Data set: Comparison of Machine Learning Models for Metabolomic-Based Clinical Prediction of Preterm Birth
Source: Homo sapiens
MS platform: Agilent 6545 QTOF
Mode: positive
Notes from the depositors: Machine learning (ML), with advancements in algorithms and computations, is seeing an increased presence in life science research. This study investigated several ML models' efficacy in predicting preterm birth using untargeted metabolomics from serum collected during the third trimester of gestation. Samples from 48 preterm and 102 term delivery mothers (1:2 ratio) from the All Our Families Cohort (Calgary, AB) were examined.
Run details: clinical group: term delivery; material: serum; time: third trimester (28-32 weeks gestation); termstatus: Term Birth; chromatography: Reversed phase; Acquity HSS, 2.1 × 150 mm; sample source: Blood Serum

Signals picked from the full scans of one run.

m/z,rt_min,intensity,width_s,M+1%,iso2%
109.041,3.12,4.0e2,2,-,-
244.190,3.13,4.5e2,3,-,-
155.065,3.13,4.0e2,2,-,-
107.541,3.14,9.2e2,4,-,-
199.058,3.15,9.0e2,4,-,-
87.028,3.15,7.5e2,4,-,-
225.073,3.15,6.3e2,8,-,-
124.076,3.15,3.5e2,2,-,-
69.495,3.15,3.4e2,4,-,-
183.063,3.15,1.4e3,7,-,-
133.051,3.16,3.9e2,4,-,-
224.089,3.16,1.1e3,6,-,-
332.205,3.16,5.5e2,3,-,-
173.080,3.16,3.8e2,9,-,-
178.122,3.17,6.7e2,5,-,-
98.984,3.17,3.4e2,4,-,-
242.100,3.18,4.7e2,5,-,-
213.073,3.18,2.0e3,4,-,-
149.057,3.18,3.7e2,2,-,-
193.084,3.19,6.8e2,3,-,-
176.128,3.19,6.7e2,6,-,-
107.966,3.19,3.5e2,9,-,-
287.109,3.19,6.7e2,5,-,-
100.112,3.19,5.2e2,30,-,-
101.001,3.20,3.5e2,5,-,-
146.118,3.21,5.4e2,3,-,-
239.031,3.21,6.6e2,3,-,-
380.253,3.22,4.4e2,4,-,-
87.924,3.23,3.6e2,5,-,-
165.053,3.24,4.6e2,3,-,-
208.094,3.24,1.6e3,10,-,-
214.144,3.24,4.2e2,3,-,-
268.115,3.25,1.8e3,5,-,-
237.084,3.25,8.7e2,3,-,-
143.070,3.25,7.8e2,4,-,-
106.004,3.25,3.7e2,28,-,-
283.165,3.26,6.4e2,12,-,-
491.656,3.26,5.1e2,3,-,-
196.095,3.26,4.7e2,21,-,-
249.064,3.26,3.9e2,2,-,-
238.105,3.26,3.5e2,3,-,-
140.107,3.26,1.9e3,3,-,-
303.140,3.26,1.2e3,6,-,-
220.146,3.26,9.8e2,4,-,-
165.112,3.26,8.5e2,3,-,-
276.143,3.26,6.4e2,4,-,-
221.091,3.26,4.3e2,4,-,-
222.112,3.26,3.2e2,5,-,-
257.099,3.27,1.9e3,5,-,-
175.034,3.27,6.5e2,3,-,-
164.068,3.27,5.1e2,7,-,-
335.156,3.27,5.0e2,6,-,-
189.075,3.27,7.0e2,5,-,-
302.129,3.27,4.7e2,6,-,-
183.099,3.27,4.1e2,6,-,-
260.149,3.27,3.5e2,2,-,-
185.114,3.28,1.2e3,4,-,-
243.120,3.29,5.5e2,8,-,-
115.960,3.29,3.6e2,8,-,-
250.105,3.30,1.2e3,4,-,-
194.079,3.30,5.3e2,5,-,-
258.169,3.31,1.9e3,3,-,-
253.154,3.31,3.3e2,2,-,-
191.092,3.31,8.8e2,3,-,-
187.076,3.31,6.2e2,2,-,-
243.083,3.32,1.9e3,5,-,-
192.099,3.32,5.0e2,2,-,-
152.107,3.32,4.6e2,3,-,-
91.504,3.32,4.1e2,22,-,-
69.993,3.32,3.4e2,4,-,-
225.073,3.33,1.4e3,5,-,-
199.058,3.33,9.8e2,7,-,-
197.128,3.33,4.1e2,2,-,-
195.074,3.34,9.3e2,3,-,-
67.996,3.34,4.0e2,6,-,-
582.297,3.34,1.1e3,4,-,-
180.101,3.34,3.9e2,4,-,-
542.293,3.35,1.8e3,2,25,-
182.079,3.35,1.3e3,4,-,-
323.156,3.35,1.2e3,11,-,-
306.150,3.35,1.1e3,11,-,-
171.063,3.35,5.1e2,6,-,-
228.124,3.35,4.0e2,3,-,-
173.018,3.35,1.6e3,3,-,-
145.086,3.35,8.7e2,3,-,-
167.067,3.35,6.9e2,4,-,-
89.530,3.35,6.6e2,4,-,-
109.064,3.35,5.4e2,4,-,-
124.042,3.35,5.3e2,3,-,-
57.069,3.35,4.9e2,3,-,-
242.069,3.35,4.2e2,3,-,-
114.969,3.35,4.1e2,2,-,-
363.131,3.35,4.0e2,2,-,-
269.030,3.35,3.9e2,3,-,-
105.015,3.35,3.8e2,2,-,-
238.105,3.35,3.2e2,2,-,-
104.517,3.35,3.1e2,2,-,-
432.209,3.36,1.3e3,4,-,-
167.997,3.36,8.3e2,4,-,-
139.073,3.36,5.7e2,4,-,-
